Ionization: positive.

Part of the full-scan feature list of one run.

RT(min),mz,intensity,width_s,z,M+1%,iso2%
17.07,888.505,2.1e2,10,1,54,27
17.07,848.481,1.6e2,9,1,54,-
17.07,758.204,1.5e2,14,-,-,-
17.08,570.453,2.3e2,17,-,-,-
17.08,602.541,1.6e2,37,-,-,-
17.08,646.601,1.4e2,13,-,-,-
17.09,556.438,1.6e2,7,-,-,-
17.10,576.526,1.9e2,40,-,-,-
17.10,468.397,1.9e2,10,-,-,-
17.10,622.602,1.8e2,12,-,-,-
17.10,498.391,1.5e2,11,-,-,-
17.11,564.523,2.0e2,7,-,-,-
17.11,642.554,1.5e2,4,-,-,-
17.12,634.602,1.8e2,46,-,-,-
17.12,630.574,1.5e2,5,-,-,-
17.12,893.467,1.4e2,10,1,44,-
17.12,620.588,2.1e2,65,-,-,-
17.12,512.405,1.4e2,19,-,-,-
17.13,614.485,2.7e2,7,-,-,-
17.13,562.512,2.0e2,63,-,-,-
17.13,590.542,2.0e2,70,-,-,-
17.13,600.492,1.8e2,16,-,-,-
17.13,632.585,1.8e2,43,-,-,-
17.13,535.478,1.4e2,35,-,-,-
17.13,616.555,1.4e2,17,-,-,-
17.14,526.427,2.0e2,6,-,-,-
17.14,536.499,1.9e2,49,-,-,-
17.14,551.493,1.6e2,5,-,-,-
17.14,603.526,1.6e2,12,-,-,-
17.14,494.449,1.5e2,16,-,-,-
17.15,550.512,2.2e2,47,-,-,-
17.15,534.484,1.6e2,47,-,-,-
17.15,510.481,1.5e2,9,-,-,-
17.16,572.447,2.4e2,8,-,-,-
17.16,454.378,2.0e2,5,-,-,-
17.16,529.414,1.8e2,40,-,-,-
17.16,574.512,1.6e2,6,-,-,-
17.16,684.580,1.6e2,15,1,70,-
17.16,593.557,1.5e2,7,-,-,-
17.16,357.259,1.5e2,9,-,-,-
17.17,440.354,2.8e2,85,-,-,-
17.17,552.526,2.3e2,56,-,-,-
17.17,594.572,2.2e2,46,-,-,-
17.17,618.569,2.0e2,40,-,-,-
17.17,656.548,1.6e2,10,-,-,-
17.17,571.455,1.6e2,35,-,-,-
17.17,542.428,1.5e2,11,-,-,-
17.17,549.488,1.4e2,7,-,-,-
17.17,585.478,1.4e2,21,-,-,-
17.17,578.544,2.3e2,44,-,-,-
17.17,592.559,2.2e2,43,-,-,-
17.17,564.531,2.2e2,20,-,-,-
17.17,580.559,2.1e2,28,-,-,-
17.17,489.369,1.8e2,5,-,-,-
17.17,648.613,1.7e2,42,-,-,-
17.17,636.612,1.5e2,14,-,-,-
17.17,506.448,1.5e2,17,-,-,-
17.17,485.378,1.4e2,39,-,-,-
17.18,424.360,1.4e2,38,-,-,-
17.19,524.494,1.8e2,25,-,-,-
17.19,508.466,1.7e2,56,-,-,-
17.19,628.524,1.5e2,6,-,-,-
17.20,482.410,2.0e2,5,-,-,-
17.20,630.563,1.5e2,7,-,-,-
17.20,438.375,1.4e2,12,-,-,-
17.21,606.576,2.2e2,8,-,-,-
17.21,608.584,2.1e2,28,-,-,-
17.21,596.587,1.6e2,18,-,-,-
17.22,764.515,7.4e2,7,-,-,-
17.22,663.444,3.4e2,7,1,53,-
17.22,542.420,1.4e2,6,-,-,-
17.23,763.497,6.6e2,6,-,-,-
17.23,750.505,3.9e2,6,1,58,28
17.23,765.528,3.3e2,8,-,-,-
17.23,708.497,2.9e2,6,1,62,21
17.23,694.484,2.8e2,6,1,51,23
17.23,573.456,1.6e2,4,-,-,-
17.23,591.522,1.5e2,7,-,-,-
17.23,588.524,1.5e2,19,-,-,-
17.24,634.603,2.0e2,13,-,-,-
17.24,540.529,1.4e2,7,-,-,-
17.25,419.312,2.0e2,10,-,-,-
17.25,526.421,1.8e2,19,-,-,-
17.26,614.491,2.5e2,9,-,-,-
17.26,628.530,1.6e2,11,-,-,-
17.26,607.562,1.4e2,3,-,-,-
17.27,522.483,1.8e2,22,-,-,-
17.27,468.400,1.7e2,5,-,-,-
17.27,642.550,1.4e2,8,-,-,-
17.28,498.394,1.8e2,29,-,-,-
17.28,592.564,2.0e2,5,1,51,-
17.28,622.607,1.8e2,5,-,-,-
17.28,556.445,1.6e2,10,-,-,-
17.30,419.319,1.8e2,6,-,-,-
17.33,684.186,6.7e2,8,1,67,53
17.33,698.202,2.1e2,8,1,70,57
17.33,538.511,2.0e2,49,-,-,-
17.33,510.483,1.5e2,10,-,-,-
17.34,560.496,1.5e2,18,-,-,-
17.34,622.600,1.8e2,8,-,-,-
17.34,548.497,1.8e2,24,-,-,-
17.35,615.507,1.5e2,6,-,-,-
17.35,630.564,1.5e2,7,-,-,-
17.36,646.595,1.6e2,12,-,-,-
17.37,702.526,1.6e2,37,-,-,-
17.39,614.496,2.3e2,5,-,-,-
17.39,482.415,2.0e2,21,-,-,-
17.39,454.379,2.0e2,7,-,-,-
17.39,700.587,1.6e2,7,-,-,-
17.39,529.417,1.6e2,4,-,-,-
17.39,656.549,1.6e2,4,1,63,-
17.39,396.332,1.4e2,6,-,-,-
17.39,860.639,1.7e2,4,1,58,-
17.39,445.315,1.6e2,42,-,-,-
17.40,587.461,3.5e2,4,-,-,-
17.41,766.524,1.3e3,3,1,54,17
17.41,771.480,7.5e2,3,-,-,-
17.41,772.494,4.1e2,3,-,-,-
17.41,780.544,3.3e2,3,1,50,-
17.41,816.618,2.4e2,5,-,-,-
17.41,787.454,1.9e2,4,-,-,-
17.41,817.604,1.6e2,4,-,-,-
17.41,636.621,1.4e2,8,-,-,-
17.42,572.444,2.2e2,11,-,-,-
17.44,772.586,3.2e2,3,-,-,-
17.44,582.572,1.5e2,23,1,43,-
17.45,634.597,1.9e2,10,-,-,-
17.45,610.598,1.6e2,6,-,-,-
17.45,534.476,1.6e2,5,-,-,-
17.45,571.459,1.5e2,22,-,-,-
17.45,767.504,4.0e2,4,-,-,-
17.45,728.570,3.7e2,6,1,42,-
17.45,686.431,2.4e2,4,-,-,-
17.45,396.329,1.7e2,58,-,-,-
17.46,792.544,4.3e3,3,1,51,16
17.46,797.497,1.4e3,4,1,50,-
17.46,613.471,9.8e2,3,-,-,-
17.46,806.555,9.6e2,4,1,52,18
17.46,766.490,7.6e2,3,-,-,-
17.46,771.453,4.0e2,4,-,-,-
17.46,862.582,3.9e2,2,-,-,-
17.46,748.427,3.8e2,3,-,-,-
17.46,813.471,3.5e2,4,1,52,-
17.46,788.451,3.0e2,4,1,50,-
17.46,1567.045,2.7e2,3,1,105,-
17.46,731.426,2.7e2,4,1,57,-
17.46,818.553,2.3e2,2,-,-,-
17.46,780.512,2.3e2,3,-,-,-
17.46,828.489,2.1e2,4,1,57,-
17.46,1572.001,2.1e2,3,1,98,-
17.46,749.440,2.0e2,3,-,-,-
17.46,843.543,1.8e2,4,1,56,-
17.46,529.411,1.8e2,17,-,-,-
17.46,586.487,1.7e2,7,-,-,-
17.46,574.501,1.7e2,4,-,-,-
17.46,859.579,1.7e2,3,-,-,-
17.46,800.495,1.6e2,4,-,-,-
17.46,845.560,1.5e2,3,-,-,-
17.47,726.458,4.0e2,4,1,52,-
17.47,788.460,2.8e2,5,1,52,-
17.47,615.492,2.3e2,5,-,-,-
17.47,836.556,2.2e2,3,1,66,53
17.47,753.389,1.8e2,3,-,-,-
17.47,691.400,1.8e2,3,-,-,-
17.47,658.508,1.6e2,4,-,-,-
17.47,876.602,1.5e2,4,1,57,-
17.47,796.522,1.5e2,3,-,-,-
17.48,684.549,3.4e2,4,1,49,-
17.48,820.562,1.6e2,4,-,-,-
17.48,740.471,1.6e2,5,-,-,-
17.48,650.629,1.5e2,21,-,-,-
17.48,556.439,1.4e2,12,-,-,-
17.49,641.528,1.7e2,8,-,-,-
17.49,489.366,1.6e2,8,-,-,-
17.50,570.455,2.2e2,15,-,-,-
17.50,563.501,1.5e2,3,-,-,-
17.51,596.500,2.7e2,6,1,61,-
17.51,574.511,1.4e2,13,-,-,-
17.52,573.460,1.6e2,16,-,-,-
17.53,604.555,2.0e2,72,-,-,-
17.53,526.418,1.9e2,19,-,-,-
17.53,557.442,1.8e2,14,-,-,-
17.53,468.400,1.7e2,14,-,-,-
17.54,606.571,2.1e2,14,-,-,-
17.54,601.481,1.6e2,3,-,-,-
17.55,572.449,2.2e2,3,-,-,-
17.55,564.527,2.0e2,30,-,-,-
17.55,513.408,1.6e2,12,1,53,50
17.55,656.549,1.4e2,8,-,-,-
17.56,552.503,3.0e2,4,-,-,-
17.56,522.476,2.1e2,4,-,-,-
17.56,699.577,1.6e2,23,-,-,-
17.56,510.480,1.4e2,18,-,-,-
17.57,700.574,1.8e2,6,-,-,-
17.57,568.561,1.4e2,8,-,-,-
17.58,508.462,1.9e2,8,-,-,-
17.58,600.494,1.6e2,5,-,-,-
17.58,632.589,1.5e2,6,-,-,-
17.58,469.393,1.4e2,6,-,-,-
17.60,102.128,2.3e2,66,-,-,-
17.60,576.518,2.0e2,6,-,-,-
17.61,146.981,3.5e2,15,-,-,-
17.61,646.598,1.6e2,21,-,-,-
17.61,636.619,1.5e2,4,-,-,-
17.61,401.282,2.3e2,46,1,28,-
17.62,357.257,2.2e2,14,1,25,-
17.62,776.213,2.1e2,3,1,69,53
17.62,445.312,2.1e2,17,-,-,-
17.62,510.473,1.5e2,5,-,-,-
17.65,620.585,2.0e2,12,-,-,-
17.65,602.536,1.6e2,8,-,-,-
17.67,454.376,2.1e2,23,-,-,-
17.67,601.497,1.6e2,11,-,-,-
17.70,566.537,2.2e2,11,-,-,-
17.70,548.496,2.0e2,8,-,-,-
17.71,550.515,2.0e2,23,-,-,-
17.71,606.573,2.0e2,13,-,-,-
17.71,580.551,1.8e2,3,-,-,-
17.71,576.529,1.8e2,11,-,-,-
17.71,570.449,1.8e2,4,-,-,-
17.71,531.427,1.7e2,8,-,-,-
17.71,586.480,1.7e2,5,-,-,-
17.72,614.495,2.3e2,12,-,-,-
17.72,636.609,1.8e2,8,-,-,-
17.72,699.565,1.7e2,6,-,-,-
17.72,632.586,1.7e2,9,-,-,-
17.72,600.496,1.7e2,7,-,-,-
17.72,531.437,1.6e2,5,-,-,-
17.72,605.542,1.5e2,5,-,-,-
17.72,593.539,1.5e2,2,-,-,-
17.72,522.480,1.9e2,11,-,-,-
17.72,656.553,1.5e2,3,-,-,-
17.72,494.448,1.4e2,18,-,-,-
17.73,524.494,1.9e2,11,-,-,-
17.73,603.525,1.5e2,6,-,-,-
17.73,547.475,1.5e2,10,-,-,-
17.73,642.551,1.4e2,11,-,-,-
17.74,410.344,2.0e2,11,-,-,-
17.74,608.592,1.9e2,5,-,-,-
17.74,588.523,1.8e2,18,-,-,-
17.74,636.622,1.5e2,7,-,-,-
17.74,662.628,1.4e2,11,-,-,-
17.75,648.618,1.7e2,7,-,-,-
17.75,529.423,1.7e2,13,-,-,-
17.75,366.315,1.5e2,42,-,-,-
17.75,438.378,1.4e2,10,-,-,-
17.75,521.461,1.4e2,19,-,-,-
17.76,482.419,2.1e2,9,-,-,-
17.76,580.561,1.8e2,3,-,-,-
17.76,570.453,1.7e2,3,-,-,-
17.76,574.508,1.7e2,9,-,-,-
17.76,401.283,1.6e2,5,-,-,-
17.76,560.496,1.6e2,11,-,-,-
17.76,588.530,1.6e2,4,-,-,-
17.76,656.545,1.5e2,3,-,-,-
17.76,535.479,1.5e2,8,-,-,-
17.76,596.592,1.5e2,6,1,47,-
17.76,571.466,1.5e2,4,-,-,-
17.77,528.408,2.4e2,13,-,-,-
17.77,592.557,2.0e2,9,-,-,-
17.77,570.461,2.0e2,5,-,-,-
17.77,634.603,1.7e2,17,-,-,-
17.77,615.507,1.7e2,11,-,-,-
17.77,357.257,1.6e2,3,-,-,-
17.77,534.481,1.6e2,14,-,-,-
17.77,646.592,1.5e2,6,1,61,-
17.77,658.507,1.5e2,4,-,-,-
17.77,556.446,1.5e2,7,-,-,-
17.77,585.476,1.4e2,19,-,-,-
17.77,505.431,1.4e2,24,-,-,-
17.78,552.526,2.0e2,10,1,53,-
17.78,622.602,1.8e2,25,-,-,-
17.78,508.461,1.5e2,3,-,-,-
17.79,498.391,1.7e2,10,-,-,-
17.80,486.813,2.6e2,4,1,44,-
17.80,103.957,2.3e2,8,-,-,-
17.81,490.804,2.2e3,2,1,30,-
17.81,449.781,9.9e2,2,-,-,-
17.81,467.795,7.2e2,2,-,-,-
17.81,494.803,5.5e2,2,-,-,-
17.81,572.680,5.1e2,2,-,-,-
17.81,495.794,2.0e2,3,-,-,-
17.82,102.508,6.6e2,2,-,-,-
17.82,103.508,4.4e2,2,-,-,-
17.82,105.964,4.2e2,2,-,-,-
17.82,192.980,4.2e2,2,-,-,-
17.82,194.979,3.2e2,2,-,-,-
17.82,104.508,3.1e2,2,-,-,-
17.82,107.963,2.7e2,2,-,-,-
17.82,109.964,1.9e2,3,-,-,-
17.83,139.925,4.8e2,3,-,-,-
17.83,285.855,1.6e2,7,-,-,-
17.83,180.954,4.2e2,3,-,-,-
17.83,141.924,4.2e2,3,-,-,-
17.83,143.923,3.4e2,3,-,-,-
17.83,184.950,2.8e2,3,-,-,-
17.84,172.956,7.2e2,3,-,-,-
17.84,144.983,3.3e2,3,-,-,-
17.85,131.931,4.2e2,3,-,-,-
17.86,158.005,1.6e2,8,-,-,-
17.89,182.981,6.2e2,4,-,-,-
17.89,128.953,2.6e2,21,-,-,-
17.89,159.969,1.6e2,4,-,-,-
17.91,299.891,1.7e2,11,-,-,-
17.92,158.961,7.4e2,18,-,-,-
17.92,110.018,4.7e2,15,-,-,-
17.93,182.984,5.7e2,11,1,17,-
17.93,154.990,4.6e2,16,-,-,-
17.93,111.977,2.0e2,18,-,-,-
17.93,295.881,1.9e2,10,-,-,-
17.94,258.884,3.7e2,16,-,-,-
17.94,159.971,1.8e2,15,1,15,-
17.95,130.968,3.6e2,22,1,11,-
17.95,142.965,1.6e2,20,-,-,-
17.96,139.967,1.5e2,18,-,-,-
17.97,141.955,9.6e2,33,-,-,-
17.98,363.787,1.6e2,10,-,-,-
17.99,113.960,8.3e2,30,-,-,-
18.00,287.887,4.3e2,13,-,-,-
18.07,246.862,3.0e2,17,1,12,-
